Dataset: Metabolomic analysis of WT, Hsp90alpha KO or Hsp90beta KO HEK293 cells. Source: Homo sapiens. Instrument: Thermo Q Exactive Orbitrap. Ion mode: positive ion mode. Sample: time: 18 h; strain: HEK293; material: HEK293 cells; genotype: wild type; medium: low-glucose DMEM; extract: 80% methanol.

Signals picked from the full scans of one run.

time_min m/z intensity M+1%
10.58 674.149 2.1e5 26
10.58 672.142 1.7e5 46
10.58 368.156 1.4e5 -
10.58 748.605 1.3e5 -
10.58 272.143 8.6e4 -
10.58 266.123 8.2e4 -
10.58 740.121 8.0e4 -
10.58 288.119 7.7e4 -
10.58 469.214 7.0e4 -
10.58 364.117 5.9e4 -
10.58 75.100 5.1e4 -
10.58 392.287 4.5e4 -
10.60 213.098 2.4e5 -
10.60 163.071 1.5e5 -
10.60 73.901 9.4e4 -
10.60 879.172 7.2e4 -
10.60 198.089 5.8e4 -
10.60 208.064 5.5e4 -
10.60 702.069 5.2e4 -
10.60 172.152 4.7e4 -
10.60 351.535 4.2e4 -
10.62 675.106 2.8e5 60
10.62 146.980 1.5e5 -
10.62 677.614 1.0e5 45
10.62 260.114 9.6e4 -
10.62 218.150 9.3e4 -
10.62 220.064 8.2e4 -
10.62 156.083 7.4e4 -
10.62 152.070 7.2e4 -
10.62 153.066 6.1e4 -
10.62 175.108 4.1e4 -
10.64 144.982 2.4e5 -
10.64 126.055 2.4e5 -
10.64 691.114 1.5e5 25
10.64 272.171 1.3e5 -
10.64 190.107 1.1e5 -
10.64 106.045 1.0e5 -
10.64 279.165 9.1e4 -
10.64 150.058 8.7e4 -
10.64 683.089 7.4e4 -
10.64 193.143 6.7e4 -
10.64 353.105 6.3e4 -
10.64 172.072 6.3e4 -
10.64 155.081 6.2e4 -
10.64 142.086 5.6e4 -
10.64 304.248 5.6e4 -
10.64 273.108 5.1e4 -
10.64 174.160 4.7e4 -
10.64 236.069 4.6e4 -
10.66 150.076 3.4e5 -
10.66 238.045 2.8e5 -
10.66 297.138 2.8e5 -
10.66 345.126 2.1e5 -
10.66 105.042 2.1e5 -
10.66 290.100 1.6e5 -
10.66 214.091 1.5e5 -
10.66 244.165 1.4e5 -
10.66 291.118 1.4e5 -
10.66 194.084 1.4e5 -
10.66 239.139 1.3e5 -
10.66 227.102 1.1e5 -
10.66 200.068 9.1e4 -
10.66 158.037 8.5e4 -
10.66 686.598 7.6e4 -
10.66 100.112 7.2e4 -
10.66 260.055 7.1e4 -
10.66 124.039 7.0e4 -
10.66 168.123 6.5e4 -
10.66 139.050 5.8e4 -
10.66 219.097 5.7e4 -
10.66 198.052 5.7e4 -
10.66 124.076 5.7e4 -
10.66 276.155 5.7e4 -
10.66 749.106 5.6e4 -
10.66 336.127 5.5e4 -
10.66 167.081 5.5e4 -
10.66 202.123 4.8e4 -
10.66 138.066 4.7e4 -
10.66 117.074 3.6e4 -
10.68 350.101 1.8e5 -
10.68 186.107 1.4e5 -
10.68 202.071 1.4e5 -
10.68 448.166 1.2e5 -
10.68 245.113 9.9e4 -
10.68 230.140 9.2e4 -
10.68 708.079 8.3e4 -
10.68 279.128 8.1e4 -
10.68 286.159 7.7e4 -
10.68 128.032 7.5e4 -
10.68 128.107 6.6e4 -
10.68 135.055 6.3e4 -
10.68 138.091 6.1e4 -
10.68 168.066 5.1e4 -
10.68 191.094 4.9e4 -
10.68 126.128 4.8e4 -
10.68 409.138 4.5e4 -
10.68 140.107 4.3e4 -
10.68 89.107 4.0e4 -
10.68 204.123 4.0e4 -
10.68 173.128 3.8e4 -
